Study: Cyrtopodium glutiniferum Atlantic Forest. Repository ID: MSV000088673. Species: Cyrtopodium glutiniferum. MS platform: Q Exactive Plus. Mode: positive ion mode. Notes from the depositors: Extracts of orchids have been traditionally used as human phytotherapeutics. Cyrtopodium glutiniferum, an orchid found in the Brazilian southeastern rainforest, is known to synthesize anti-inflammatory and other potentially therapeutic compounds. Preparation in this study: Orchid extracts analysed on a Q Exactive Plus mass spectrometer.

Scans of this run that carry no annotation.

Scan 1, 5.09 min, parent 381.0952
57.9620 50
70.0659 46
84.0812 60
99.0810 99
107.0498 100
107.0857 75
127.0396 72
137.0607 70
153.0916 80
171.1021 97

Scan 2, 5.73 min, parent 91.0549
65.0394 10
66.0427 1
91.0549 100

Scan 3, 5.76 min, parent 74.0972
56.0504 22
57.0344 5
57.0537 1
58.0296 3
74.0972 100

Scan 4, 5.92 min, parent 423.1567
70.0659 6
125.0690 50
139.0845 24
196.0949 30
267.1330 7
316.1070 93
317.1113 15
423.1576 100

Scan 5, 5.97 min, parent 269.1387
67.0549 21
71.0499 37
79.0550 19
81.0341 15
81.0706 77
83.0497 15
85.0291 22
85.0655 72
91.0549 16
93.0705 23
95.0498 65
97.0655 23
99.0445 22
105.0703 22
107.0498 36
107.0859 14
109.0654 86
113.0602 23
121.0655 22
123.0445 15
126.0557 20
127.0758 77
137.0600 41
145.1014 32
155.0709 19
163.1121 18
187.1124 30
191.1073 32
205.1219 41
209.1176 49
215.1065 21
233.1176 33
251.1275 70
252.0862 14
252.1291 22
269.1380 100

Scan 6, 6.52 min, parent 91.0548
65.0394 11
66.0428 1
91.0549 100

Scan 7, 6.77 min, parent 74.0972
56.0504 22
57.0344 5
57.0537 1
58.0296 4
74.0972 100

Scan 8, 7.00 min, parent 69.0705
53.0031 100
53.9983 4
54.0064 7
69.0709 7

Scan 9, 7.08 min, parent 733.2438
347.1240 100
348.1261 16
363.1066 11
409.1113 55
410.1144 10
509.1494 16
527.1626 5

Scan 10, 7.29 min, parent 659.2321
70.0660 13
86.0969 4
175.0373 4
205.0475 80
213.1235 12
385.1286 4
659.2327 100

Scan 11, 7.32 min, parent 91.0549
65.0395 10
66.0427 1
91.0549 100

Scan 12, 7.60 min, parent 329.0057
98.9849 100
116.9954 4
137.0601 5
152.0712 5
174.9926 12
176.9897 6
252.9975 7

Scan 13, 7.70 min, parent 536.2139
85.0292 5
213.0915 12
223.0759 17
253.0863 5
271.0971 100
272.1005 19
433.1506 84
434.1537 23
536.2135 10

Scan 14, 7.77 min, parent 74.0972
56.0504 19
57.0344 6
57.0537 1
58.0296 3
74.0972 100

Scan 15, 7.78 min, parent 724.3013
138.0551 2
150.0524 3
208.0590 3
221.0903 3
226.0694 4
261.0855 2
297.1062 4
298.0903 18
299.0952 2
323.1221 2
351.1534 32
352.1571 4
368.1439 7
378.1662 2
379.1479 3
397.1597 13
398.1640 2
480.1965 30
481.2001 8
508.1920 11
509.1952 2
526.2015 3
653.2661 5
654.2734 2
724.3027 100

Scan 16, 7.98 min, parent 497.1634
70.0660 48
112.0876 10
162.0679 4
199.0583 3
213.1242 5
255.1607 4
283.0979 2
343.1003 5
423.1271 6
497.1630 100

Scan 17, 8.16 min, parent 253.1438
57.0345 23
67.0551 19
69.0343 29
71.0500 31
79.0550 33
81.0342 72
81.0706 39
83.0499 19
85.0291 44
91.0550 41
93.0705 36
95.0499 26
95.0863 24
97.0655 22
98.9848 30
105.0704 30
107.0861 23
109.0654 79
111.0446 22
117.0703 33
119.0861 25
121.0653 28
127.0392 18
133.1018 19
135.0810 27
161.0966 18
163.0753 35
175.1120 23
181.0863 100
189.1276 25
193.1227 39
217.1225 27
235.0965 19
235.1329 62
236.0919 19
253.1422 87

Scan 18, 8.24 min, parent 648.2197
85.0291 3
200.0822 59
201.0861 6
228.0773 5
229.0853 12
230.0920 10
454.1420 3
486.1668 48
487.1710 19
648.2193 100

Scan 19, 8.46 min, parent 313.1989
107.0500 1
130.0654 1
137.0599 1
296.1189 1
313.1986 100

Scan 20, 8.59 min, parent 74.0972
56.0504 17
57.0344 5
57.0537 2
58.0297 3
74.0973 100

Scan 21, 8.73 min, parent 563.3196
72.0816 100
183.1133 27
296.1978 9
379.2345 9
462.2723 27
463.2746 8

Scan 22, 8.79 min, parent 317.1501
67.0550 6
69.0707 8
81.0706 5
86.0972 88
91.0548 6
93.0706 5
105.0704 17
107.0501 7
108.0813 6
110.0969 7
120.0449 21
124.0763 6
125.0966 5
134.0604 6
136.0766 10
137.0602 16
138.0553 44
138.0918 10
146.0604 100
147.0638 11
150.0556 6
151.0758 16
154.0869 6
164.0346 5
164.0709 13
166.0868 16
188.0710 39
205.0977 27
212.1079 7
240.1028 6
257.1301 7
268.0988 5
271.1451 7
282.1133 9
299.1396 62
300.1451 13

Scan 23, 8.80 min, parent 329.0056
98.9849 100
127.0398 4
174.9925 13
176.9896 6
205.0712 6
252.9971 8

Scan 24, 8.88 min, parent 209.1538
67.0551 19
71.0499 24
79.0549 27
81.0706 32
83.0499 20
91.0549 24
93.0706 38
95.0499 46
95.0863 22
97.0656 26
105.0705 18
106.0419 20
107.0499 22
107.0861 33
109.0653 100
109.1018 28
121.0654 34
121.1016 36
125.0604 19
131.0861 29
133.1016 56
135.0809 18
145.1015 28
149.0602 37
149.0965 76
151.1123 20
153.0913 42
163.1119 27
164.0168 44
173.0965 20
173.1330 25
177.0550 18
191.1058 52
191.1434 42
192.1369 26
209.1528 53

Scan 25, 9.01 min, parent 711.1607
56.9657 18
70.0660 6
84.9604 9
98.9761 4
116.9868 9
134.9968 11
177.0229 5
187.0284 5
191.0385 32
201.0232 5
209.0491 27
219.0333 15
221.0126 16
237.0441 53
238.0488 7
239.0233 47
240.0259 5
255.0548 34
256.0577 5
257.0338 13
263.0233 8
279.0544 5
281.0337 13
299.0453 9
323.0454 5
335.0954 5
365.0694 4
381.1019 5
425.0914 21
427.0721 6
443.1042 10
469.0837 7
487.0927 100
488.0959 32

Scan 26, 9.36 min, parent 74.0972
56.0504 18
57.0343 5
57.0537 1
58.0297 3
74.0972 100

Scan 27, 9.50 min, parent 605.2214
70.0660 7
72.0816 8
84.0813 15
86.0970 22
104.0744 4
107.0498 5
129.1029 5
137.0596 8
159.0922 8
189.0526 5
192.9628 3
247.2631 4
359.1289 6
361.7791 4
408.1006 5
443.1666 4
451.1714 18
533.1282 5
605.2128 100

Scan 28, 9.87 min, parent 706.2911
137.0601 13
138.0552 2
150.0530 2
208.0582 1
221.0903 4
226.0692 5
243.0742 2
247.0585 3
261.0856 2
279.0954 2
297.1060 2
298.0904 18
299.0938 2
304.1287 2
305.1111 5
350.1331 11
351.1538 29
352.1576 4
363.1063 3
378.1658 2
379.1476 3
397.1592 11
398.1626 2
409.1114 6
462.1825 2
464.2011 2
480.1966 31
481.1999 6
508.1921 7
509.1927 2
526.2022 2
545.1633 1
589.2523 2
706.2925 100

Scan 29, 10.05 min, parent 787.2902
107.0498 49
329.1481 100
330.1517 11
481.1351 18

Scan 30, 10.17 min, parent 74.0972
56.0504 18
57.0344 4
58.0296 2
74.0972 100
